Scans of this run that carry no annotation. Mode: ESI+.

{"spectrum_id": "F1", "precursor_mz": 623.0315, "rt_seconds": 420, "msms": {"623.0284": 100, "540.0063": 99, "477.9877": 37, "558.0172": 33, "621.0800": 27, "475.9865": 20, "393.9690": 20, "455.9919": 16, "331.9521": 16, "413.9787": 16, "415.9756": 14, "541.0073": 12, "455.9622": 9, "353.9579": 8, "457.9734": 7, "291.9349": 7, "333.9384": 6, "290.9261": 6, "351.9666": 5, "395.9623": 5, "478.9803": 5, "184.0743": 5, "351.9415": 5, "125.9886": 5, "557.9454": 5, "494.0055": 5, "373.9465": 5, "414.9560": 4, "349.9647": 4, "289.9457": 4, "309.9503": 4, "329.9625": 4, "247.9339": 4, "352.9416": 4, "274.9309": 4}}

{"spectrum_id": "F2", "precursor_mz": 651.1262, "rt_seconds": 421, "msms": {"651.1223": 100, "167.0580": 9, "104.1049": 5, "184.0681": 4, "225.0504": 4, "420.9918": 4, "297.0820": 3, "223.0620": 3, "146.9788": 3, "359.0280": 3, "109.0274": 3, "402.9910": 3, "592.3250": 3, "299.0670": 3, "478.9473": 2, "505.2377": 2, "619.1024": 2, "301.0522": 2, "95.0752": 2, "191.0406": 2, "415.0471": 2, "421.9603": 2, "208.0610": 2, "346.9765": 2, "507.3256": 2, "620.1128": 2, "317.1890": 2, "533.5908": 2, "582.1849": 2, "298.0872": 2, "407.1770": 2, "538.9333": 2, "341.3081": 2, "344.9531": 2, "378.0675": 2, "537.3439": 2}}

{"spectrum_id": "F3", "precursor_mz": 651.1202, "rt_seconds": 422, "msms": {"651.1222": 100, "331.2280": 10, "167.0536": 8, "169.0500": 7, "140.0671": 7, "363.2360": 6, "420.9921": 6, "184.0609": 6, "229.0986": 6, "324.1282": 6, "124.0987": 6, "353.0954": 6, "364.2491": 6, "424.0498": 6, "506.3559": 6, "632.4052": 6, "153.0392": 5, "142.1207": 5, "283.0247": 5, "591.3623": 5, "647.5315": 5, "95.0797": 5, "531.3542": 5}}

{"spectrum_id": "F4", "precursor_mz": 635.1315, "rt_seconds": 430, "msms": {"635.1292": 100, "357.0710": 13, "223.0592": 11, "633.4605": 9, "301.0621": 8, "225.0393": 7, "264.2618": 7, "167.0552": 6, "356.0664": 6, "299.0576": 6, "373.1877": 6, "355.0711": 5, "358.0771": 5, "287.0039": 5, "633.3464": 5, "227.0270": 5, "373.2119": 4, "535.9698": 4, "226.0352": 4, "311.2557": 4, "300.0709": 4, "633.4106": 4, "384.1577": 3, "331.2113": 3, "376.0861": 3, "297.0796": 3, "633.2826": 2, "367.1987": 2, "240.7307": 2, "168.0475": 2, "203.1207": 2, "385.2098": 2, "224.0573": 2, "264.2234": 2, "285.9998": 2, "462.9396": 2}}

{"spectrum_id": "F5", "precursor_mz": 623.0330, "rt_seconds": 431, "msms": {"623.0266": 100, "540.0040": 92, "393.9751": 32, "558.0187": 31, "477.9887": 30, "621.0783": 28, "621.0464": 23, "475.9908": 22, "415.9763": 22, "455.9896": 19, "413.9760": 16, "331.9524": 13, "541.0109": 12, "540.9875": 11, "351.9478": 10, "289.9406": 8, "291.9356": 7, "457.9755": 7, "290.9279": 7, "269.9401": 7, "349.9614": 6, "395.9539": 6, "367.1871": 6, "373.9637": 6, "287.9426": 5, "478.9844": 5, "414.9691": 5, "184.0743": 5, "475.9224": 5, "477.0005": 5, "247.9253": 5, "559.0195": 5, "125.9932": 4, "478.9474": 4, "353.9459": 4, "352.9500": 4}}

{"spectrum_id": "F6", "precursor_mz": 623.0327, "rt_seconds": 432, "msms": {"623.0317": 100, "540.0060": 96, "477.9879": 42, "558.0220": 37, "621.0800": 33, "393.9672": 31, "455.9869": 22, "413.9814": 19, "475.9922": 19, "415.9687": 17, "540.9966": 12, "351.9586": 10, "289.9405": 8, "331.9477": 8, "373.9700": 8, "329.9608": 7, "248.9830": 6, "416.9579": 6, "311.9468": 6, "411.9709": 6, "353.9413": 6, "559.0100": 6, "395.9669": 6, "309.9518": 5, "478.9940": 5, "371.9753": 5, "457.9818": 5, "333.9527": 5, "184.0736": 4, "204.9730": 4, "287.9411": 4, "349.2177": 4, "269.9305": 4, "245.9339": 4, "291.9366": 4, "290.9212": 4}}

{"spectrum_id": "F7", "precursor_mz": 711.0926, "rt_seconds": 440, "msms": {"711.0948": 100, "184.0747": 10, "375.2218": 6, "709.1343": 3, "185.0744": 3, "535.9739": 3, "239.0974": 3, "385.2723": 3, "223.0695": 3, "385.1994": 2, "537.9825": 2, "679.0784": 2, "186.0691": 2, "680.0590": 2, "376.2354": 2, "225.0664": 2, "299.0589": 2, "168.0559": 2, "361.0207": 2, "343.0085": 2, "538.9164": 2, "397.3139": 1, "608.9969": 1, "709.5001": 1, "349.2103": 1, "555.9935": 1, "536.9581": 1, "349.1831": 1, "553.9667": 1, "681.0858": 1, "100.1122": 1, "287.1178": 1, "420.9955": 1, "124.9819": 1, "333.2509": 1, "626.0549": 1}}

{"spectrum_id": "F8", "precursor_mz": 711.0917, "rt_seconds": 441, "msms": {"711.0941": 100, "184.0715": 13, "385.2679": 5, "185.0747": 5, "167.0521": 4, "554.9700": 4, "168.0524": 4, "375.2363": 3, "223.0666": 3, "418.9945": 3, "697.0617": 3, "695.0959": 3, "225.0595": 3, "535.9713": 3, "417.0229": 3, "536.9583": 3, "360.0367": 3, "223.0251": 2, "641.0422": 2, "219.1185": 2, "186.0736": 2, "221.0810": 2, "709.1528": 2, "373.2133": 2, "433.0190": 2, "239.0952": 2, "229.0903": 2, "536.9241": 2, "709.0654": 2, "149.0459": 2, "386.2506": 2, "608.9986": 2, "707.4672": 2, "350.2049": 2, "628.6063": 2, "694.1039": 2}}

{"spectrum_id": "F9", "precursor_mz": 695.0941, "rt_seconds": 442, "msms": {"695.0984": 100, "223.0650": 15, "167.0565": 10, "184.0624": 7, "225.0568": 6, "349.2091": 6, "385.2546": 5, "149.0443": 5, "400.9900": 5, "224.0637": 5, "264.2742": 4, "536.9626": 4, "419.9962": 4, "492.0548": 4, "415.0490": 4, "299.0426": 4, "361.2773": 4, "357.2064": 4, "226.0455": 4, "419.0329": 4, "552.0287": 4, "346.9587": 4, "296.3217": 4, "639.1072": 4, "417.0287": 4, "491.0515": 3, "476.0013": 3, "223.0165": 3, "239.0965": 3, "635.1199": 3, "675.3655": 3, "209.0918": 3, "416.0146": 3, "341.3033": 3, "497.3286": 3, "144.0363": 3}}

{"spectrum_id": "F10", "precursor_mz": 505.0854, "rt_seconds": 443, "msms": {"418.9908": 100, "167.0549": 51, "419.9933": 33, "420.9926": 26, "400.9824": 21, "402.9630": 21, "149.0436": 14, "401.9847": 11, "403.9663": 8, "168.0589": 8, "421.9878": 7, "404.9553": 6, "344.9750": 5, "169.0551": 4, "225.0420": 4, "299.0656": 3, "147.0596": 2, "169.0323": 2, "400.8884": 2, "420.9061": 2, "281.0505": 2, "300.0545": 2, "345.9691": 2, "386.9577": 1, "150.0368": 1, "384.9261": 1, "384.9582": 1, "151.0381": 1, "226.0439": 1, "362.9749": 1, "168.0222": 1, "415.0366": 1, "421.9359": 1, "286.0196": 1, "346.9745": 1, "417.0125": 1}}

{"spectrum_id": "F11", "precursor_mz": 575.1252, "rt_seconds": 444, "msms": {"575.1252": 100, "225.0477": 11, "227.0389": 8, "301.0552": 7, "226.0373": 5, "300.0704": 4, "223.0584": 4, "299.0600": 4, "300.0428": 3, "302.0553": 2, "224.0609": 2, "104.1045": 2, "357.0665": 2, "324.0763": 1, "228.0094": 1, "355.0743": 1, "140.0641": 1, "298.9645": 1, "299.1370": 1, "573.1434": 1, "184.0761": 1, "173.0238": 1, "228.0332": 1, "285.0211": 1, "467.2591": 1, "343.2974": 1, "222.9690": 1, "515.3495": 1, "314.1962": 1, "230.0363": 1, "169.0473": 1, "194.9802": 1, "161.1361": 1, "209.0118": 1, "376.0237": 1, "223.0952": 1}}

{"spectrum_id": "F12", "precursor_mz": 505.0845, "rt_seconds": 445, "msms": {"418.9934": 100, "167.0544": 49, "419.9981": 48, "420.9896": 32, "402.9694": 22, "400.9854": 21, "403.9647": 14, "299.0595": 12, "344.9757": 12, "401.9838": 11, "168.0548": 11, "421.9818": 9, "404.9546": 7, "264.2711": 6, "149.0387": 6, "225.0425": 6, "419.9345": 6, "167.0126": 4, "169.0528": 4, "394.2899": 4, "169.0352": 4, "227.0441": 4, "149.0661": 4, "367.3030": 4, "503.3785": 4, "147.0705": 4, "385.9553": 4, "301.0424": 3, "95.0867": 3, "171.0995": 3, "185.0762": 3, "190.9586": 3, "285.0186": 3, "168.0796": 3, "134.9971": 3, "148.0706": 3}}

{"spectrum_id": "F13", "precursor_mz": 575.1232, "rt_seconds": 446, "msms": {"575.1237": 100, "225.0420": 13, "223.0630": 9, "227.0428": 8, "109.1005": 7, "301.0538": 6, "184.0735": 5, "573.4020": 5, "237.0893": 5, "573.1747": 5, "104.1111": 4, "226.0520": 4, "508.3966": 4, "463.3525": 4, "357.1349": 4, "471.0643": 4, "299.0644": 4, "515.3037": 4, "139.0882": 4, "173.1346": 4, "430.3589": 4, "301.0128": 4, "368.3824": 4, "422.3364": 3, "157.0771": 3, "299.0404": 3, "185.0692": 3, "224.0558": 3, "489.2956": 3}}

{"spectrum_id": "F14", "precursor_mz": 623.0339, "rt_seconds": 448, "msms": {"540.0046": 100, "623.0336": 93, "477.9903": 43, "558.0129": 31, "455.9875": 26, "393.9701": 23, "413.9792": 22, "475.9870": 21, "541.0070": 19, "415.9720": 15, "331.9560": 14, "351.9598": 11, "477.9177": 10, "290.9218": 9, "297.0865": 8, "478.9717": 7, "125.9954": 6, "311.9483": 6, "457.9799": 6, "287.9486": 6, "353.9553": 6, "373.9553": 6, "329.9447": 5, "349.9765": 5, "291.9347": 5, "331.9181": 5, "352.9440": 5, "372.9459": 5, "354.9286": 5, "289.9441": 5, "333.9538": 5, "395.9649": 4, "478.9454": 4, "391.9725": 4, "416.9354": 4, "274.9350": 4}}

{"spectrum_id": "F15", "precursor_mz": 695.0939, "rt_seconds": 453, "msms": {"695.0965": 100, "359.2515": 17, "225.0403": 5, "223.0585": 5, "360.2510": 5, "417.0443": 4, "351.2308": 4, "693.1372": 3, "301.2086": 3, "512.4302": 3, "352.2321": 3, "536.9442": 2, "416.0263": 2, "693.0522": 2, "415.0478": 2, "226.0494": 2, "418.0283": 2, "625.0342": 2, "203.0991": 2, "513.4226": 2, "635.0781": 2, "184.0541": 2, "184.0679": 2, "120.0819": 2, "693.4098": 2, "345.9745": 2, "365.2785": 2, "239.0978": 2, "299.0548": 1, "537.9592": 1, "629.3746": 1, "167.0607": 1, "624.9893": 1, "353.1764": 1, "402.9711": 1, "480.9783": 1}}

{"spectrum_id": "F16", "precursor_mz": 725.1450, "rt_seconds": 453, "msms": {"725.1456": 100, "184.0740": 12, "542.4996": 9, "666.4863": 8, "417.0368": 7, "544.5087": 7, "668.4811": 6, "146.9821": 5, "359.2616": 4, "386.3053": 4, "666.4430": 4, "543.4426": 4, "240.0900": 3, "301.0505": 3, "167.0524": 3, "239.0948": 3, "252.1462": 3, "667.4686": 3, "147.0654": 3, "542.4226": 3, "543.4941": 3, "522.5306": 3, "184.0432": 3, "421.9883": 3, "723.4886": 3, "416.0135": 2, "668.4052": 2, "420.9948": 2, "545.5325": 2, "352.2359": 2, "489.0372": 2, "383.2402": 2, "391.2818": 2, "206.0548": 2, "490.0521": 2, "356.0548": 2}}

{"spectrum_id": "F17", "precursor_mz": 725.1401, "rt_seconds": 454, "msms": {"725.1434": 100, "184.0742": 5, "542.4886": 4, "146.9833": 3, "668.4908": 3, "239.0957": 3, "167.0570": 3, "300.0648": 2, "543.4916": 2, "666.4752": 2, "225.0484": 2, "299.0514": 2, "418.9989": 2, "477.0039": 2, "415.0357": 2, "669.5106": 2, "344.9782": 2, "240.0946": 2, "355.0658": 2, "544.4889": 2, "418.0267": 2, "480.9583": 2, "383.2554": 1, "475.0017": 1, "168.0482": 1, "723.1625": 1, "417.0324": 1, "475.9837": 1, "463.9322": 1, "461.9445": 1, "566.0645": 1, "668.4512": 1, "356.0806": 1, "359.2616": 1, "521.0796": 1, "149.0461": 1}}

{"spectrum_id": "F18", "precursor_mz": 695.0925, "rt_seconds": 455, "msms": {"695.0921": 100, "184.0746": 26, "327.2271": 11, "417.0309": 7, "167.0483": 6, "225.0410": 5, "365.2981": 5, "418.0390": 4, "328.2382": 4, "693.4618": 4, "478.0073": 3, "135.0002": 3, "143.1226": 3, "693.1642": 3, "227.0440": 3, "349.2069": 3, "223.0536": 3, "479.9808": 3, "359.2520": 3, "693.0862": 3, "692.1439": 3, "536.9504": 3, "537.9435": 3, "346.9633": 3, "387.1760": 3, "147.1129": 3, "393.3079": 3, "253.1342": 3, "416.0190": 3, "366.3223": 3, "628.3643": 3}}

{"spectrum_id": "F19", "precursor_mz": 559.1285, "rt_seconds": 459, "msms": {"559.1285": 100, "357.0681": 6, "301.0614": 5, "299.0497": 3, "223.0600": 3, "300.0644": 3, "225.0434": 3, "358.0691": 3, "224.0638": 3, "226.0439": 2, "285.0211": 2, "287.0050": 2, "286.0051": 2, "356.0690": 2, "227.0300": 2, "355.0682": 2, "288.0110": 2, "302.0533": 1, "303.0476": 1, "283.0494": 1, "302.0345": 1, "300.0208": 1, "359.0552": 1, "557.4039": 1, "397.3159": 1, "557.3765": 1, "304.0257": 1, "375.0734": 1, "167.0612": 1, "271.9803": 1, "427.3300": 1, "270.9756": 1, "361.0321": 1, "268.9895": 1, "342.3175": 1, "358.0175": 1}}

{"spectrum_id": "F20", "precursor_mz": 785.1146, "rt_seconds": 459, "msms": {"184.0712": 100, "785.1149": 86, "146.9799": 9, "599.4979": 5, "577.5163": 5, "185.0725": 4, "723.4933": 4, "782.5690": 3, "724.5004": 3, "167.0504": 3, "474.9894": 2, "377.2400": 2, "782.5218": 2, "467.2549": 2, "783.5515": 2, "599.4512": 2, "783.1725": 1, "225.0321": 1, "420.9905": 1, "579.5246": 1, "124.9953": 1, "600.4953": 1, "781.5042": 1, "164.9883": 1, "578.5237": 1, "239.0900": 1, "282.2874": 1, "419.9869": 1, "186.0791": 1, "328.1582": 1, "149.0439": 1, "611.9713": 1, "147.9861": 1, "241.0991": 1, "476.0120": 1, "700.0536": 1}}

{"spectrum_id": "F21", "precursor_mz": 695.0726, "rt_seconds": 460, "msms": {"695.0732": 100, "693.1419": 37, "559.1275": 13, "184.0736": 13, "693.0640": 10, "227.0232": 7, "561.1396": 6, "167.0650": 5, "560.1385": 5, "693.3485": 5, "536.9503": 4, "560.1108": 4, "184.0356": 4, "537.9509": 4, "264.2691": 3, "224.0681": 3, "328.2299": 3, "552.0165": 3, "204.0787": 3, "327.2027": 3, "226.0410": 3, "535.9803": 3, "693.4917": 3, "366.3063": 2, "385.2418": 2, "146.9742": 2, "421.2107": 2, "479.9258": 2, "282.2703": 2, "692.4938": 2}}

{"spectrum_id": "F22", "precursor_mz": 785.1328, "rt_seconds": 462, "msms": {"184.0725": 100, "146.9794": 5, "185.0736": 5, "167.0569": 4, "783.1596": 3, "225.0635": 2, "225.0415": 2, "729.5431": 1, "723.4896": 1, "612.9821": 1, "783.0231": 1, "274.0924": 1, "782.5210": 1, "328.1725": 1, "420.9797": 1, "497.0150": 1, "400.9875": 1, "477.0121": 1, "341.3126": 1, "597.9258": 1, "317.1119": 1, "475.0063": 1, "493.0511": 1, "299.0428": 1, "223.0652": 1, "419.9850": 1, "421.2585": 1, "542.4857": 1, "183.9914": 1}}

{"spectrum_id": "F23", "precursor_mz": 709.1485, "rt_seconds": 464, "msms": {"709.1464": 100, "184.0712": 53, "299.0594": 7, "223.0627": 7, "225.0419": 6, "357.0665": 6, "301.0574": 5, "355.0591": 5, "226.0446": 4, "356.0695": 4, "225.0643": 4, "300.0618": 4, "526.4694": 3, "282.2771": 3, "358.0691": 3, "224.0656": 3, "185.0737": 3, "225.0196": 2, "287.0061": 2, "227.0345": 2, "361.0194": 2, "264.2761": 2, "359.0264": 2, "285.0124": 2, "544.5060": 2, "608.9749": 2, "228.0398": 2, "303.0521": 2, "302.0428": 1, "167.0547": 1, "403.2567": 1, "534.9772": 1, "135.0044": 1, "432.1011": 1, "431.0633": 1, "297.0886": 1}}

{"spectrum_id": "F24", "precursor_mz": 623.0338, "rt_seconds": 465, "msms": {"540.0041": 100, "623.0337": 73, "477.9889": 23, "393.9706": 22, "558.0032": 20, "413.9785": 20, "455.9878": 18, "415.9726": 15, "475.9991": 12, "331.9506": 10, "351.9614": 10, "541.0212": 10, "353.9526": 9, "621.0978": 9, "289.9467": 6, "496.0016": 6, "333.9475": 6, "620.0980": 6, "274.9288": 6, "269.9370": 6, "287.9482": 6, "349.9578": 6, "327.2238": 5, "354.9402": 5, "457.9827": 5, "373.9631": 5, "416.9647": 5, "478.9779": 5, "329.9523": 5, "352.9339": 5, "411.9816": 4, "373.9327": 4, "291.9398": 4, "602.0300": 4, "457.9478": 4, "248.9721": 3}}

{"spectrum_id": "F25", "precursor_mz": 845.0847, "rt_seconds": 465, "msms": {"845.0815": 100, "184.0728": 19, "843.1479": 8, "843.1227": 6, "759.0173": 4, "670.9743": 4, "475.0136": 4, "671.9601": 4, "537.9673": 3, "186.0615": 3, "422.2556": 3, "672.9478": 3, "596.9589": 3, "669.9546": 3, "246.0699": 3, "813.1029": 3, "787.0947": 3, "201.0887": 3, "128.0097": 3, "535.9316": 3, "244.0575": 3, "292.2997": 3, "474.4128": 3, "219.9234": 3, "489.0705": 3, "759.9960": 3, "479.9335": 3}}

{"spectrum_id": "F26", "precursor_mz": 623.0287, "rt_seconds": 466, "msms": {"540.0035": 100, "623.0317": 93, "621.0991": 56, "620.1007": 43, "477.9901": 36, "558.0184": 30, "475.9943": 27, "393.9704": 23, "455.9861": 16, "415.9636": 15, "541.0111": 14, "331.9514": 11, "413.9730": 11, "351.9536": 11, "457.9746": 9, "478.9805": 8, "353.9574": 8, "269.9338": 6, "289.9425": 6, "204.9650": 6, "353.2382": 6, "373.9642": 6, "331.9195": 5, "414.9638": 5, "329.9497": 5, "391.9717": 5, "327.2346": 5, "557.9480": 5, "411.9780": 4, "349.9496": 4, "288.9333": 4, "394.9452": 4, "184.0760": 4, "274.9345": 4, "415.9004": 4, "291.9344": 4}}

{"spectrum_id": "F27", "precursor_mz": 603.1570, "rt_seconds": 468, "msms": {"603.1533": 100, "301.0630": 11, "168.0524": 10, "225.0374": 10, "421.9986": 9, "299.0630": 9, "184.0659": 7, "223.0612": 7, "420.9725": 6, "104.0924": 6, "199.0113": 5, "226.9439": 5, "208.0060": 5, "327.2364": 5, "302.0509": 5, "403.9819": 5, "282.2774": 5, "274.1093": 5, "519.3389": 5, "210.0676": 5, "145.1035": 5, "600.4061": 5, "227.0369": 4, "300.0612": 4, "485.2438": 4, "347.9687": 4, "429.1118": 4, "421.2448": 4, "149.0524": 4, "218.1236": 4, "353.2363": 4, "495.3272": 4}}

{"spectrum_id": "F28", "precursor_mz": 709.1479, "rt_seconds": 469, "msms": {"709.1472": 100, "184.0730": 42, "185.0766": 7, "357.0653": 6, "355.0642": 4, "225.0456": 4, "299.0621": 3, "223.0630": 2, "225.0236": 2, "186.0723": 2, "198.9841": 2, "707.2083": 2, "285.0113": 2, "359.0348": 2, "358.0645": 2, "302.9990": 2, "167.0514": 2, "301.0540": 2, "388.3583": 2, "356.0717": 2, "186.1054": 2, "378.9252": 1, "265.2816": 1, "373.1096": 1, "705.1907": 1, "173.0496": 1, "134.9909": 1, "371.0848": 1, "339.2928": 1, "376.3653": 1, "479.9468": 1, "124.9967": 1, "183.9870": 1, "322.2412": 1, "430.0949": 1, "374.0902": 1}}

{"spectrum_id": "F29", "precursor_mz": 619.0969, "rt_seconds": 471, "msms": {"619.0980": 100, "540.0035": 30, "558.0248": 15, "477.9956": 15, "393.9703": 13, "455.9861": 8, "475.9966": 8, "415.9713": 7, "457.9878": 6, "413.9722": 6, "539.9214": 6, "476.9973": 5, "329.9518": 3, "557.9256": 3, "395.9698": 3, "289.9424": 3, "393.9290": 3, "331.9548": 3, "351.9556": 3, "416.9525": 3, "353.9567": 2, "311.9485": 2, "478.9919": 2, "168.0557": 2, "169.0573": 2, "541.0124": 2, "287.9518": 2, "359.0266": 2, "332.9373": 2, "333.9449": 2, "290.9213": 2, "167.0559": 2, "354.9277": 2, "268.9827": 2, "494.0027": 2, "297.0896": 2}}

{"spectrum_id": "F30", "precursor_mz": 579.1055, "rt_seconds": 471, "msms": {"167.0564": 100, "239.0929": 17, "475.0011": 16, "299.0627": 15, "359.0234": 15, "418.9927": 11, "149.0474": 11, "169.0552": 11, "476.0039": 9, "360.0181": 9, "458.9687": 8, "168.0572": 8, "400.9917": 7, "493.0162": 7, "300.0565": 6, "147.0640": 6, "420.9845": 5, "342.9889": 5, "419.9830": 5, "225.0415": 5, "301.0598": 4, "494.0025": 4, "240.1026": 4, "495.0182": 4, "477.0171": 4, "151.0284": 4, "341.0283": 3, "401.9858": 3, "474.8548": 3, "150.0480": 3, "223.0611": 3, "460.9349": 3, "227.0096": 3, "299.0106": 3, "302.0609": 3, "165.0783": 2}}

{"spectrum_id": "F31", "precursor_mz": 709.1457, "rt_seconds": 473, "msms": {"709.1464": 100, "184.0736": 27, "226.0485": 4, "225.0615": 4, "167.0570": 3, "299.0674": 3, "301.0451": 3, "707.1830": 3, "185.0732": 3, "225.0500": 3, "223.0584": 3, "432.0892": 3, "300.0663": 2, "186.0704": 2, "224.0655": 2, "357.0676": 2, "264.2638": 2, "356.0827": 2, "302.0697": 2, "706.2063": 2, "124.9928": 2, "135.0039": 2, "216.9532": 2, "284.9978": 2, "360.0339": 2, "373.0851": 2, "361.0221": 1, "227.0386": 1, "705.2177": 1, "126.0412": 1, "355.0584": 1, "356.0556": 1, "265.2559": 1, "653.3683": 1, "158.9649": 1, "431.0855": 1}}

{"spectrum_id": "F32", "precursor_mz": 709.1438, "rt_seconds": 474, "msms": {"184.0734": 100, "707.1682": 16, "200.9571": 10, "185.0767": 9, "357.0620": 8, "239.0970": 7, "356.0555": 7, "649.1556": 7, "264.2643": 6, "225.0527": 6, "379.2560": 5, "223.0650": 5, "185.0574": 4, "282.2909": 4, "226.9503": 4, "302.0575": 4, "358.0368": 4, "360.0392": 4, "299.0682": 3, "117.0891": 3, "186.0756": 3, "285.0102": 3, "167.0450": 3, "305.0266": 3, "706.3749": 3, "355.0606": 3, "672.9919": 3, "431.0525": 3, "707.2228": 3, "121.0272": 3, "220.9423": 3}}

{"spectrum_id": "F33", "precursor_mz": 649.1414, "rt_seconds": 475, "msms": {"649.1422": 100, "301.0598": 5, "357.0706": 4, "299.0585": 4, "300.0595": 3, "356.0678": 2, "226.0403": 2, "647.1959": 2, "223.0619": 2, "225.0495": 2, "355.0695": 2, "355.0541": 1, "379.2630": 1, "358.0610": 1, "227.0433": 1, "224.0676": 1, "285.0025": 1, "297.0805": 1, "286.9701": 1, "359.0555": 1, "478.9660": 1, "286.0018": 1, "168.0537": 1, "184.0750": 1, "95.0803": 1, "647.0073": 1, "188.0916": 1, "244.9663": 1, "646.2603": 1, "647.4256": 1, "351.3355": 1, "493.8831": 1, "354.2339": 1, "451.1833": 1, "229.0062": 1, "268.0121": 1}}

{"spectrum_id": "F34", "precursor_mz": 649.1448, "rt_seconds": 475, "msms": {"649.1432": 100, "301.0593": 5, "299.0591": 4, "357.0598": 3, "223.0670": 3, "225.0452": 2, "300.0557": 2, "302.0614": 2, "356.0553": 1, "227.0383": 1, "355.0571": 1, "297.0817": 1, "300.0161": 1, "357.0071": 1, "379.2442": 1, "287.0139": 1, "244.9849": 1, "174.9548": 1, "283.0618": 1, "224.1486": 1, "358.0644": 1, "135.0040": 1, "174.9347": 1, "359.0652": 1, "361.0137": 1, "226.0448": 1, "253.1689": 1, "224.0676": 1, "285.0037": 1, "647.4197": 1, "341.2967": 1, "306.2458": 1, "226.0736": 1, "647.1986": 1, "184.0674": 1, "155.0842": 1}}

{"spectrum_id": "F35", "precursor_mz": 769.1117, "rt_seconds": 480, "msms": {"769.1146": 100, "184.0713": 29, "584.5394": 11, "146.9789": 8, "329.2426": 6, "708.4910": 5, "708.5360": 5, "185.0760": 4, "225.0416": 4, "767.1274": 4, "301.0664": 4, "585.5404": 4, "184.0151": 4, "587.4952": 4, "223.0653": 3, "709.5451": 3, "299.0540": 3, "182.1308": 3, "767.0834": 3, "710.4760": 3, "125.0013": 3, "491.0540": 3, "167.0601": 2, "226.0510": 2, "766.1456": 2, "710.5267": 2, "300.0745": 2, "767.6028": 2, "584.4659": 2, "610.0043": 2, "476.0037": 2, "767.2181": 2, "188.0371": 2, "492.3040": 2, "240.0947": 2, "565.5222": 2}}

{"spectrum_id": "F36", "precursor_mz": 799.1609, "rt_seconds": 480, "msms": {"799.1594": 100, "184.0730": 53, "167.0545": 5, "329.2444": 5, "239.0915": 5, "490.0519": 4, "168.0495": 3, "223.0647": 3, "146.9781": 3, "737.5075": 2, "459.2547": 2, "616.5361": 2, "121.1004": 2, "795.6296": 2, "157.0940": 2, "418.9581": 2, "457.2342": 2, "797.5980": 2, "240.0824": 2, "419.0040": 2, "527.3796": 2, "300.0496": 2, "299.0511": 2, "417.0400": 2, "459.1574": 2, "536.9590": 2, "613.4929": 2, "282.0466": 2, "551.9971": 2, "740.5612": 2, "591.5295": 1, "795.9556": 1}}

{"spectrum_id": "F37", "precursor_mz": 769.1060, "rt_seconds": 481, "msms": {"367.3159": 100, "769.1024": 39, "584.5364": 28, "184.0729": 22, "146.9821": 21, "708.5264": 21, "368.3206": 20, "585.5370": 11, "709.5261": 10, "709.4891": 8, "587.4940": 6, "585.4810": 5, "710.5342": 4, "329.2370": 4, "711.4936": 4, "710.4735": 3, "369.3255": 3, "586.5344": 3, "563.4966": 3, "565.5038": 2, "423.3190": 2, "767.1705": 2, "185.0798": 2, "369.2955": 2, "767.1246": 1, "709.3843": 1, "588.5027": 1, "564.5537": 1, "167.0545": 1, "585.4080": 1, "562.5544": 1, "164.9862": 1, "712.4865": 1, "564.5345": 1, "587.4061": 1, "584.3808": 1}}

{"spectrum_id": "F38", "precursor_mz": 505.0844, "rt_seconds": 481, "msms": {"418.9929": 100, "167.0547": 60, "419.9966": 51, "400.9815": 31, "402.9633": 25, "420.9948": 25, "149.0440": 19, "401.9888": 14, "344.9744": 9, "403.9515": 9, "168.0567": 8, "225.0417": 6, "421.9893": 5, "385.9535": 5, "502.5106": 5, "299.0642": 5, "404.9615": 4, "402.9032": 4, "147.0551": 3, "169.0521": 3, "418.8584": 3, "384.9474": 3, "346.9738": 3, "150.0449": 3, "503.3406": 3, "489.0407": 2, "165.0717": 2, "283.0322": 2, "503.3701": 2, "227.0174": 2, "400.8918": 2, "345.9640": 2, "149.0162": 2, "502.4474": 2, "283.0005": 2, "219.1673": 2}}

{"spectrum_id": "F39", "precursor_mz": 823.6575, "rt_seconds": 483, "msms": {"423.3222": 100, "441.3296": 56, "424.3243": 38, "184.0742": 32, "423.2557": 18, "464.3429": 12, "223.0613": 11, "441.2749": 10, "442.3390": 8, "425.3199": 8, "441.2396": 6, "424.2599": 5, "463.0529": 5, "534.9796": 5, "755.5936": 5, "821.3728": 5, "225.0517": 5, "329.2387": 5, "225.0080": 4, "183.9842": 4, "198.1938": 4, "767.5825": 4, "204.0841": 4, "280.2643": 4, "359.0276": 4, "490.2459": 4, "147.1153": 4, "615.9161": 4, "756.5379": 4, "773.9893": 4, "357.1050": 4, "479.9464": 4, "608.9857": 4, "460.9618": 4, "552.1524": 4, "641.6025": 4}}

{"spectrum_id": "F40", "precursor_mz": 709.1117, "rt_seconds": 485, "msms": {"709.1098": 100, "184.0699": 23, "707.1379": 5, "223.0603": 2, "225.0381": 2, "125.0002": 2, "225.0624": 2, "416.0221": 2, "149.0399": 2, "167.0297": 1, "357.2222": 1, "299.0605": 1, "707.0775": 1, "269.1051": 1, "420.3977": 1, "551.0225": 1, "417.0474": 1, "227.0212": 1, "358.1174": 1, "493.0099": 1, "301.0470": 1, "485.3007": 1, "693.5247": 1, "456.2185": 1}}

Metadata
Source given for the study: animalia
Instrument: maXis
Preparation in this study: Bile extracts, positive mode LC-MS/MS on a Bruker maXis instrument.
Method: positive mode LC-MS/MS, maXis
Material: bile
Dataset: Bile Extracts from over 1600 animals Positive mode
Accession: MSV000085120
